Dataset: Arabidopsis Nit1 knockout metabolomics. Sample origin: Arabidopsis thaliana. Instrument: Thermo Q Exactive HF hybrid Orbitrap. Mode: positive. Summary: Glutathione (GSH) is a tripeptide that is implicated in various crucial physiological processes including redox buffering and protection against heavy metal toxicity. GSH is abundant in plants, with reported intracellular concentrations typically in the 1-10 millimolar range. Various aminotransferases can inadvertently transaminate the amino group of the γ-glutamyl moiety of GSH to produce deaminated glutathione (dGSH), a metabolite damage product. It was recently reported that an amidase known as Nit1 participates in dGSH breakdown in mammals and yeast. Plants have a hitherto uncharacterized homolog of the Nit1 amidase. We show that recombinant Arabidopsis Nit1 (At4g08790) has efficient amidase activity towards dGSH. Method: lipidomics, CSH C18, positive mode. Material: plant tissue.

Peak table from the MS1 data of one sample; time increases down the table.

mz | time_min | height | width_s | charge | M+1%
719.5878 | 5.02 | 1.4e6 | 3 | - | -
574.4916 | 5.02 | 1.4e6 | 5 | - | -
309.2428 | 5.02 | 1.3e6 | 3 | - | -
887.4953 | 5.02 | 1.1e6 | 2 | 1 | 74
782.5695 | 5.02 | 1.4e6 | 8 | - | -
610.5775 | 5.03 | 6.8e5 | 3 | - | -
814.5605 | 5.03 | 6.0e5 | 1 | - | -
800.6546 | 5.03 | 4.6e5 | 3 | - | -
196.3936 | 5.04 | 4.3e6 | 4 | - | -
808.5456 | 5.04 | 4.3e6 | 4 | 1 | 51
335.2583 | 5.04 | 3.6e6 | 5 | 1 | 19
573.4882 | 5.04 | 3.4e6 | 6 | - | -
196.3994 | 5.04 | 2.6e6 | 4 | - | -
785.5029 | 5.04 | 2.4e6 | 3 | - | -
923.5179 | 5.04 | 1.5e6 | 5 | 1 | 87
192.6412 | 5.04 | 1.4e6 | 4 | - | -
795.5768 | 5.04 | 9.9e5 | 2 | - | -
753.5510 | 5.04 | 9.2e5 | 2 | - | -
383.3676 | 5.04 | 8.1e5 | 3 | - | -
536.1662 | 5.04 | 8.0e5 | 2 | - | -
784.9708 | 5.04 | 7.1e5 | 2 | - | -
192.8923 | 5.04 | 6.2e5 | 3 | - | -
404.7783 | 5.04 | 1.4e6 | 2 | 2 | 44
192.6466 | 5.04 | 8.9e5 | 4 | - | -
784.1860 | 5.04 | 7.8e5 | 3 | - | -
196.6500 | 5.04 | 6.2e5 | 4 | - | -
720.5548 | 5.06 | 1.2e6 | 4 | 1 | 56
754.5386 | 5.06 | 1.5e6 | 5 | 1 | 54
640.5890 | 5.06 | 4.8e5 | 2 | - | -
608.5258 | 5.06 | 4.5e5 | 4 | - | -
760.2017 | 5.07 | 1.9e6 | 5 | 1 | 72
160.0230 | 5.07 | 6.0e5 | 6 | - | -
779.5671 | 5.07 | 5.6e5 | 3 | - | -
910.5409 | 5.08 | 2.2e6 | 3 | 1 | 43
615.2454 | 5.08 | 1.6e6 | 2 | 1 | 38
242.1208 | 5.08 | 7.1e5 | 6 | - | -
634.5413 | 5.08 | 4.5e5 | 3 | - | -
597.2354 | 5.08 | 4.5e5 | 2 | - | -
599.5037 | 5.08 | 2.5e6 | 4 | 1 | 48
909.5383 | 5.08 | 2.4e6 | 3 | - | -
324.2171 | 5.08 | 2.3e6 | 4 | 1 | 19
792.5757 | 5.08 | 2.3e6 | 2 | 1 | 56
603.5350 | 5.08 | 2.0e6 | 3 | 1 | 45
824.6258 | 5.08 | 1.9e6 | 3 | 1 | 50
903.5639 | 5.08 | 1.5e6 | 2 | 1 | 51
965.6186 | 5.08 | 1.5e6 | 3 | - | -
199.1447 | 5.08 | 1.4e6 | 4 | - | -
840.6125 | 5.08 | 1.2e6 | 3 | 1 | 56
817.5233 | 5.08 | 1.1e6 | 4 | 1 | 58
199.1507 | 5.08 | 8.7e5 | 4 | - | -
199.3957 | 5.08 | 7.1e5 | 4 | - | -
350.2544 | 5.08 | 6.5e5 | 4 | - | -
436.3423 | 5.08 | 6.5e5 | 3 | - | -
657.2928 | 5.08 | 6.4e5 | 2 | - | -
838.6415 | 5.08 | 6.2e5 | 2 | - | -
764.5345 | 5.08 | 5.5e5 | 7 | - | -
478.3896 | 5.08 | 4.9e5 | 5 | - | -
200.3837 | 5.08 | 4.6e5 | 3 | - | -
905.5065 | 5.09 | 1.7e6 | 3 | 1 | 71
339.2896 | 5.09 | 1.7e6 | 3 | 1 | 18
301.1410 | 5.09 | 1.1e6 | 2 | - | -
187.0617 | 5.09 | 6.4e5 | 5 | - | -
554.4633 | 5.10 | 1.3e6 | 3 | 1 | 36
395.3676 | 5.10 | 5.9e5 | 3 | - | -
258.0978 | 5.10 | 4.8e5 | 3 | - | -
966.6210 | 5.10 | 9.2e5 | 3 | 1 | 32
823.6043 | 5.10 | 7.2e5 | 4 | - | -
214.1054 | 5.10 | 6.4e5 | 5 | - | -
228.1051 | 5.10 | 5.7e5 | 4 | - | -
738.5046 | 5.11 | 4.2e6 | 4 | 1 | 43
872.6383 | 5.11 | 2.3e6 | 3 | 1 | 46
924.2698 | 5.11 | 1.7e6 | 3 | - | -
925.2704 | 5.11 | 1.7e6 | 3 | 1 | 83
586.4389 | 5.11 | 8.4e5 | 3 | 1 | 50
832.5832 | 5.11 | 4.8e5 | 2 | - | -
202.6468 | 5.12 | 5.3e5 | 3 | - | -
413.8016 | 5.12 | 1.1e6 | 4 | - | -
716.8841 | 5.13 | 5.5e5 | 3 | - | -
179.1325 | 5.14 | 4.7e6 | 3 | 2 | 11
732.5541 | 5.14 | 4.1e6 | 4 | 1 | 50
179.3781 | 5.14 | 3.2e6 | 3 | - | -
179.3832 | 5.14 | 2.0e6 | 3 | - | -
554.5148 | 5.14 | 1.9e6 | 4 | - | -
700.2349 | 5.14 | 1.3e6 | 3 | 1 | 53
826.5969 | 5.14 | 1.1e6 | 7 | 1 | 56
717.4670 | 5.14 | 9.6e5 | 3 | - | -
717.6216 | 5.14 | 9.4e5 | 3 | - | -
803.6285 | 5.14 | 7.6e5 | 3 | 1 | 40
179.6289 | 5.14 | 7.4e5 | 3 | - | -
784.1859 | 5.16 | 5.6e5 | 3 | - | -
196.1487 | 5.17 | 3.9e6 | 3 | 2 | 13
196.3937 | 5.17 | 3.1e6 | 3 | - | -
923.5174 | 5.17 | 2.7e6 | 4 | - | -
924.5200 | 5.17 | 2.6e6 | 4 | 1 | 54
196.3995 | 5.17 | 1.9e6 | 3 | - | -
895.5231 | 5.17 | 8.1e5 | 2 | 1 | 58
555.5180 | 5.17 | 6.6e5 | 4 | - | -
922.6432 | 5.17 | 5.3e5 | 4 | - | -
414.3034 | 5.17 | 5.1e5 | 8 | - | -
840.5870 | 5.18 | 3.5e6 | 3 | 1 | 55
184.0735 | 5.18 | 8.3e5 | 4 | - | -
304.2142 | 5.18 | 6.8e5 | 3 | - | -
806.5677 | 5.19 | 4.9e6 | 3 | 1 | 43
619.5302 | 5.19 | 4.1e6 | 3 | 1 | 50
556.5308 | 5.19 | 2.7e6 | 3 | 1 | 43
868.6439 | 5.19 | 6.2e5 | 4 | - | -
462.3948 | 5.19 | 5.6e5 | 3 | - | -
392.7783 | 5.20 | 1.7e6 | 3 | - | -
764.5223 | 5.20 | 1.5e6 | 3 | 1 | 44
756.5541 | 5.20 | 1.5e6 | 3 | 1 | 28
601.5193 | 5.20 | 1.0e6 | 3 | 1 | 51
341.3054 | 5.20 | 1.0e6 | 3 | 1 | 16
986.6791 | 5.20 | 1.0e6 | 5 | 1 | 65
335.2585 | 5.20 | 9.6e5 | 3 | - | -
185.6313 | 5.20 | 8.0e5 | 3 | - | -
643.5304 | 5.20 | 6.6e5 | 3 | 1 | 58
165.0913 | 5.20 | 6.3e5 | 2 | - | -
185.6364 | 5.20 | 5.1e5 | 3 | - | -
240.1616 | 5.20 | 4.9e5 | 3 | - | -
714.5077 | 5.20 | 4.6e5 | 2 | - | -
827.5640 | 5.20 | 2.1e6 | 2 | 1 | 47
580.4943 | 5.20 | 8.0e5 | 2 | 1 | 45
801.5494 | 5.20 | 7.6e5 | 2 | - | -
894.6223 | 5.20 | 4.4e5 | 2 | - | -
214.1007 | 5.21 | 1.0e6 | 3 | - | -
214.1056 | 5.22 | 5.6e5 | 6 | - | -
885.5540 | 5.22 | 4.9e6 | 7 | 1 | 61
991.6348 | 5.22 | 7.2e5 | 3 | 1 | 47
750.5358 | 5.23 | 1.1e6 | 5 | - | -
475.3788 | 5.24 | 7.4e5 | 4 | 1 | 35
836.6374 | 5.24 | 1.3e6 | 3 | 1 | 45
1008.6450 | 5.26 | 5.3e5 | 4 | 1 | 88
906.5159 | 5.27 | 4.6e6 | 3 | - | -
226.8766 | 5.27 | 2.2e6 | 6 | 2 | 37
227.1271 | 5.27 | 1.6e6 | 6 | 2 | 18
994.6289 | 5.27 | 1.5e6 | 5 | 1 | 71
226.8837 | 5.27 | 1.4e6 | 6 | 2 | 38
227.1343 | 5.27 | 1.0e6 | 6 | - | -
909.4178 | 5.27 | 4.4e5 | 3 | - | -
413.8014 | 5.27 | 4.4e5 | 3 | 2 | 50
953.6167 | 5.28 | 4.3e6 | 3 | 1 | 58
771.5164 | 5.28 | 3.8e6 | 2 | 1 | 44
948.6624 | 5.28 | 2.9e6 | 3 | 1 | 58
749.5340 | 5.28 | 2.8e6 | 5 | - | -
826.5959 | 5.28 | 1.3e6 | 4 | 1 | 49
579.5265 | 5.28 | 1.2e6 | 5 | - | -
921.5018 | 5.28 | 1.1e6 | 3 | 1 | 60
965.6171 | 5.28 | 6.8e5 | 4 | - | -
801.6592 | 5.29 | 6.0e5 | 5 | - | -
193.1430 | 5.29 | 5.4e5 | 3 | - | -
214.1001 | 5.30 | 9.4e5 | 8 | - | -
575.5050 | 5.30 | 6.9e5 | 4 | 1 | 53
738.5074 | 5.30 | 4.7e5 | 3 | - | -
400.3580 | 5.30 | 4.7e5 | 2 | - | -
603.5350 | 5.30 | 4.7e5 | 3 | - | -
695.4640 | 5.30 | 4.3e5 | 3 | - | -
704.5234 | 5.31 | 4.1e6 | 2 | 1 | 43
758.5700 | 5.31 | 3.7e6 | 4 | 1 | 49
887.5682 | 5.31 | 3.6e6 | 3 | 1 | 67
680.5991 | 5.31 | 2.9e6 | 4 | 1 | 50
484.4518 | 5.31 | 2.5e6 | 3 | 1 | 33
746.5752 | 5.31 | 2.4e6 | 3 | 1 | 43
690.5083 | 5.31 | 1.7e6 | 5 | 1 | 55
814.5593 | 5.31 | 1.7e6 | 3 | - | -
794.5676 | 5.31 | 1.6e6 | 3 | 1 | 54
601.5188 | 5.31 | 1.3e6 | 3 | 1 | 52
765.6179 | 5.31 | 1.3e6 | 6 | 1 | 65
185.6366 | 5.31 | 1.3e6 | 3 | - | -
585.4505 | 5.31 | 1.2e6 | 2 | 1 | 42
800.6549 | 5.31 | 1.2e6 | 5 | - | -
714.5074 | 5.31 | 9.1e5 | 4 | 1 | 45
747.6094 | 5.31 | 8.6e5 | 4 | 1 | 49
792.5619 | 5.31 | 8.3e5 | 3 | - | -
745.5932 | 5.31 | 7.8e5 | 9 | - | -
769.4891 | 5.31 | 7.7e5 | 6 | - | -
209.0811 | 5.31 | 5.8e5 | 8 | - | -
214.0742 | 5.31 | 5.6e5 | 7 | - | -
797.5192 | 5.31 | 5.5e5 | 3 | 1 | 27
816.6502 | 5.31 | 5.4e5 | 5 | - | -
569.4356 | 5.31 | 5.4e5 | 3 | - | -
740.5228 | 5.31 | 5.4e5 | 2 | - | -
780.5534 | 5.31 | 5.3e5 | 4 | - | -
975.5106 | 5.31 | 5.2e5 | 1 | - | -
888.5025 | 5.31 | 5.2e5 | 3 | - | -
325.2209 | 5.31 | 5.1e5 | 9 | - | -
583.4155 | 5.31 | 4.5e5 | 5 | 1 | 50
756.5539 | 5.32 | 2.2e6 | 5 | 1 | 54
185.6313 | 5.32 | 2.0e6 | 3 | - | -
611.4648 | 5.32 | 1.2e6 | 4 | 1 | 40
888.6315 | 5.32 | 9.1e5 | 3 | 1 | 67
185.8821 | 5.32 | 8.5e5 | 3 | - | -
436.3424 | 5.32 | 7.5e5 | 9 | - | -
866.5886 | 5.32 | 7.2e5 | 3 | 1 | 44
820.5826 | 5.32 | 6.1e5 | 4 | - | -
185.8873 | 5.32 | 5.1e5 | 3 | - | -
613.5631 | 5.32 | 4.9e5 | 3 | - | -
852.6115 | 5.32 | 4.8e5 | 2 | 1 | 46
390.7468 | 5.32 | 4.5e5 | 2 | - | -
752.5377 | 5.33 | 8.4e5 | 6 | 1 | 39
188.0549 | 5.34 | 5.6e5 | 12 | - | -
789.5498 | 5.35 | 4.0e6 | 3 | 1 | 47
786.6010 | 5.35 | 3.1e6 | 4 | 1 | 49
324.2172 | 5.35 | 2.6e6 | 10 | - | -
131.1625 | 5.35 | 1.4e6 | 23 | - | -
786.5054 | 5.35 | 6.1e5 | 4 | 1 | 49
406.7939 | 5.35 | 1.3e6 | 4 | 2 | 43
812.5804 | 5.35 | 1.2e6 | 4 | 1 | 47
445.3680 | 5.35 | 9.5e5 | 5 | 1 | 34
413.2666 | 5.37 | 6.6e5 | 7 | 1 | 32
301.1412 | 5.38 | 2.3e6 | 7 | 1 | 24
484.4519 | 5.38 | 1.7e6 | 3 | 1 | 34
214.0742 | 5.38 | 4.5e5 | 4 | - | -
751.5340 | 5.38 | 1.8e6 | 7 | - | -
236.1678 | 5.38 | 1.8e6 | 15 | - | -
551.5042 | 5.38 | 1.1e6 | 3 | 1 | 38
350.2546 | 5.38 | 7.2e5 | 8 | 1 | 21
512.4835 | 5.38 | 4.9e5 | 3 | 1 | 33
611.5559 | 5.39 | 2.8e6 | 7 | 1 | 46
815.5651 | 5.39 | 1.7e6 | 4 | 1 | 57
567.4206 | 5.39 | 8.5e5 | 3 | 1 | 45
740.5484 | 5.39 | 6.2e5 | 3 | 1 | 57
478.3899 | 5.39 | 5.8e5 | 11 | 1 | 33
423.3989 | 5.39 | 4.8e5 | 3 | - | -
664.6035 | 5.40 | 7.2e5 | 4 | - | -
669.5597 | 5.40 | 6.8e5 | 3 | 1 | 53
660.5583 | 5.41 | 3.3e6 | 3 | 1 | 41
615.4991 | 5.41 | 2.6e6 | 3 | 1 | 43
810.6088 | 5.41 | 1.8e6 | 3 | 1 | 49
629.5666 | 5.41 | 1.8e6 | 3 | 1 | 42
653.4545 | 5.41 | 8.7e5 | 3 | 1 | 51
335.2584 | 5.41 | 4.8e5 | 3 | - | -
522.5978 | 5.41 | 2.6e6 | 4 | 1 | 42
659.5362 | 5.41 | 8.0e5 | 3 | - | -
158.1284 | 5.41 | 6.7e5 | 3 | - | -
538.5201 | 5.41 | 6.0e5 | 3 | 1 | 35
597.4876 | 5.41 | 6.0e5 | 3 | - | -
214.0802 | 5.42 | 1.1e6 | 8 | - | -
626.5728 | 5.42 | 6.1e5 | 3 | - | -
788.6261 | 5.43 | 3.2e6 | 4 | 1 | 59
773.5314 | 5.43 | 1.4e6 | 4 | 1 | 46
931.5604 | 5.43 | 5.6e5 | 3 | 1 | 76
772.0766 | 5.43 | 4.8e5 | 2 | - | -
190.1485 | 5.44 | 4.8e6 | 3 | 2 | 12
190.3936 | 5.44 | 3.5e6 | 3 | - | -
577.5201 | 5.44 | 3.0e6 | 3 | 1 | 41
190.3992 | 5.44 | 2.2e6 | 3 | - | -
814.6428 | 5.44 | 1.3e6 | 6 | 1 | 63
184.0735 | 5.44 | 1.1e6 | 3 | - | -
595.5282 | 5.44 | 9.6e5 | 3 | - | -
887.5654 | 5.44 | 7.6e5 | 2 | - | -
506.4204 | 5.44 | 5.2e5 | 2 | - | -
311.2582 | 5.45 | 4.9e6 | 3 | 1 | 19
576.5075 | 5.45 | 2.5e6 | 4 | - | -
489.3946 | 5.45 | 1.7e6 | 2 | 1 | 33
755.5681 | 5.45 | 8.0e5 | 3 | - | -
718.5368 | 5.45 | 5.7e5 | 4 | - | -
214.1016 | 5.46 | 1.1e6 | 13 | - | -
593.5146 | 5.47 | 4.1e6 | 4 | - | -
337.2739 | 5.47 | 4.0e6 | 4 | 1 | 26
800.6213 | 5.47 | 2.7e6 | 7 | 1 | 44
193.1449 | 5.47 | 1.2e6 | 4 | - | -
793.5229 | 5.47 | 1.1e6 | 4 | - | -
193.1505 | 5.47 | 7.3e5 | 4 | - | -
610.5415 | 5.47 | 6.3e5 | 4 | - | -
193.3959 | 5.47 | 5.3e5 | 4 | - | -
263.2372 | 5.47 | 5.0e5 | 4 | - | -
247.1668 | 5.48 | 5.5e5 | 58 | - | -
756.5543 | 5.49 | 1.9e6 | 3 | 1 | 42
300.1449 | 5.49 | 1.1e6 | 59 | - | -
854.5909 | 5.49 | 7.0e5 | 4 | 1 | 77
477.4460 | 5.49 | 5.9e5 | 3 | - | -
436.3427 | 5.49 | 5.8e5 | 6 | - | -
824.6186 | 5.49 | 4.7e5 | 2 | 1 | 24
808.5840 | 5.50 | 3.8e6 | 2 | 1 | 46
512.4831 | 5.50 | 3.1e6 | 2 | 1 | 34
789.6101 | 5.50 | 2.8e6 | 3 | 1 | 14
301.1411 | 5.50 | 1.8e6 | 3 | 1 | 22
769.6917 | 5.50 | 7.1e5 | 2 | 1 | 45
196.6526 | 5.50 | 6.7e5 | 3 | - | -
478.3898 | 5.50 | 6.5e5 | 6 | 1 | 43
209.0810 | 5.50 | 6.0e5 | 3 | - | -
191.0705 | 5.50 | 5.2e5 | 5 | - | -
196.8975 | 5.50 | 5.1e5 | 3 | - | -
188.0549 | 5.50 | 5.0e5 | 6 | - | -
814.6030 | 5.50 | 4.9e5 | 2 | 1 | 48
413.2668 | 5.50 | 4.6e5 | 3 | - | -
886.5564 | 5.50 | 9.1e5 | 7 | - | -
556.5306 | 5.51 | 2.5e6 | 4 | 1 | 42
258.0979 | 5.51 | 6.0e5 | 43 | - | -
834.2207 | 5.53 | 7.4e5 | 3 | 1 | 79
692.5227 | 5.53 | 4.6e5 | 4 | - | -
594.5100 | 5.53 | 2.0e6 | 3 | 1 | 45
906.5161 | 5.53 | 1.1e6 | 3 | - | -
619.5303 | 5.53 | 1.0e6 | 3 | - | -
226.8766 | 5.53 | 7.2e5 | 4 | 2 | 37
601.5190 | 5.53 | 5.6e5 | 3 | 1 | 59
227.1272 | 5.53 | 5.3e5 | 4 | - | -
826.6397 | 5.53 | 4.8e5 | 3 | 1 | 63
629.2253 | 5.53 | 4.4e5 | 3 | 1 | 57
929.5042 | 5.54 | 1.9e6 | 4 | 1 | 70
214.1055 | 5.54 | 4.9e5 | 13 | - | -
658.5412 | 5.54 | 4.8e5 | 2 | - | -
552.4330 | 5.55 | 2.0e6 | 5 | - | -
553.4374 | 5.55 | 1.3e6 | 6 | 1 | 27
214.0803 | 5.55 | 1.1e6 | 7 | - | -
810.6249 | 5.55 | 5.7e5 | 2 | 1 | 60
171.1493 | 5.55 | 4.7e5 | 9 | - | -
905.5802 | 5.56 | 4.5e6 | 3 | 1 | 55
620.5295 | 5.56 | 7.5e5 | 5 | - | -
563.4677 | 5.56 | 6.8e5 | 3 | 1 | 44
473.3992 | 5.58 | 2.0e6 | 3 | 1 | 26
809.0848 | 5.58 | 1.7e6 | 4 | 1 | 19
780.5590 | 5.58 | 8.4e5 | 2 | - | -
840.6559 | 5.58 | 6.7e5 | 7 | - | -
606.5092 | 5.58 | 5.0e5 | 4 | - | -
787.6905 | 5.58 | 1.5e6 | 4 | - | -
799.0962 | 5.59 | 4.6e5 | 3 | - | -
786.2070 | 5.59 | 4.4e5 | 3 | - | -
797.5920 | 5.60 | 1.9e6 | 3 | 2 | 104
196.9034 | 5.60 | 1.6e6 | 4 | - | -
560.5048 | 5.60 | 5.0e5 | 3 | - | -
196.6527 | 5.61 | 3.4e6 | 4 | 2 | 13
196.8975 | 5.61 | 2.6e6 | 4 | - | -
184.0735 | 5.61 | 8.5e5 | 3 | - | -
341.3056 | 5.61 | 6.8e5 | 3 | - | -
824.5562 | 5.61 | 6.3e5 | 4 | 1 | 47
876.5714 | 5.61 | 5.7e5 | 3 | - | -
834.2208 | 5.62 | 1.6e6 | 5 | 1 | 70
902.6486 | 5.62 | 1.5e6 | 4 | 1 | 55
824.6261 | 5.62 | 5.4e5 | 3 | - | -
740.5195 | 5.63 | 1.3e6 | 4 | 1 | 55
638.6083 | 5.63 | 1.0e6 | 4 | 1 | 48
233.1125 | 5.63 | 6.2e5 | 15 | - | -
141.0005 | 5.63 | 4.2e6 | 50 | - | -
214.1020 | 5.63 | 1.3e6 | 9 | - | -
998.2900 | 5.65 | 1.1e6 | 3 | 1 | 77
834.5997 | 5.66 | 1.5e6 | 4 | 1 | 66
610.1846 | 5.66 | 1.2e6 | 3 | 1 | 48
582.5101 | 5.66 | 7.9e5 | 4 | 1 | 37
302.1449 | 5.66 | 6.4e5 | 8 | - | -
868.6443 | 5.66 | 5.4e5 | 4 | 1 | 53
819.5389 | 5.66 | 4.7e5 | 3 | 1 | 49
800.6561 | 5.66 | 3.2e6 | 3 | 1 | 55
324.2173 | 5.66 | 2.2e6 | 15 | - | -
214.0803 | 5.66 | 1.6e6 | 33 | - | -
611.5561 | 5.66 | 1.5e6 | 4 | 1 | 54
214.1016 | 5.66 | 1.1e6 | 2 | - | -
619.5304 | 5.66 | 9.5e5 | 3 | 1 | 39
805.6119 | 5.66 | 8.5e5 | 4 | 1 | 75
413.2667 | 5.66 | 8.1e5 | 8 | - | -
668.6197 | 5.66 | 6.3e5 | 2 | 1 | 50
838.5580 | 5.66 | 5.3e5 | 6 | 1 | 42
414.3734 | 5.67 | 2.4e6 | 3 | 1 | 34
131.1625 | 5.67 | 1.5e6 | 9 | - | -
664.6038 | 5.67 | 7.1e5 | 4 | 1 | 47
629.5669 | 5.68 | 1.1e6 | 4 | 1 | 51
669.5595 | 5.68 | 8.7e5 | 4 | 1 | 55
656.5834 | 5.68 | 7.1e5 | 4 | 1 | 39
131.1631 | 5.69 | 1.1e6 | 2 | - | -
301.1413 | 5.69 | 3.2e6 | 8 | - | -
900.6703 | 5.69 | 1.1e6 | 3 | 1 | 62
929.6182 | 5.69 | 7.2e5 | 3 | 1 | 57
436.3426 | 5.69 | 5.3e5 | 16 | - | -
905.5801 | 5.72 | 1.3e6 | 4 | 1 | 66
913.5101 | 5.72 | 1.2e6 | 4 | 1 | 79
824.6260 | 5.72 | 1.0e6 | 4 | 1 | 61
829.5815 | 5.73 | 2.4e6 | 4 | 1 | 49
774.2545 | 5.73 | 1.8e6 | 3 | 1 | 74
550.4475 | 5.73 | 6.5e5 | 4 | 1 | 36
890.5202 | 5.73 | 6.3e5 | 4 | - | -
789.6166 | 5.74 | 4.0e6 | 3 | 1 | 66
366.2643 | 5.74 | 1.4e6 | 26 | 1 | 22
814.6298 | 5.74 | 2.0e6 | 5 | 1 | 42
812.6934 | 5.74 | 1.8e6 | 3 | 1 | 58
767.6313 | 5.74 | 1.2e6 | 3 | 1 | 65
151.0756 | 5.74 | 1.0e6 | 3 | - | -
788.5187 | 5.74 | 9.9e5 | 6 | 1 | 44
766.6540 | 5.74 | 8.2e5 | 3 | - | -
811.6730 | 5.74 | 8.0e5 | 3 | - | -
478.3898 | 5.74 | 6.9e5 | 14 | 1 | 36
188.0550 | 5.74 | 5.8e5 | 33 | - | -
805.5880 | 5.74 | 4.7e5 | 2 | - | -
850.6391 | 5.75 | 1.8e6 | 6 | 1 | 53
828.6565 | 5.75 | 1.7e6 | 5 | 1 | 57
547.3463 | 5.75 | 1.2e6 | 3 | 1 | 37
887.5675 | 5.75 | 8.9e5 | 4 | 1 | 65
769.4878 | 5.75 | 4.8e5 | 6 | 1 | 42
758.5703 | 5.76 | 8.5e5 | 4 | - | -
186.1353 | 5.76 | 5.3e5 | 4 | - | -
325.2210 | 5.78 | 4.9e5 | 14 | - | -
532.4403 | 5.79 | 3.9e6 | 5 | 1 | 31
842.5918 | 5.79 | 3.2e6 | 6 | 1 | 53
770.5707 | 5.79 | 2.8e6 | 3 | 1 | 47
800.6172 | 5.79 | 2.1e6 | 3 | 1 | 46
540.5359 | 5.79 | 1.9e6 | 3 | 1 | 34
868.6073 | 5.79 | 1.5e6 | 3 | 1 | 43
791.5660 | 5.79 | 1.4e6 | 3 | 1 | 52
537.5362 | 5.79 | 1.3e6 | 3 | 1 | 34
515.4133 | 5.79 | 1.2e6 | 4 | 1 | 29
760.5855 | 5.79 | 8.7e5 | 4 | 1 | 54
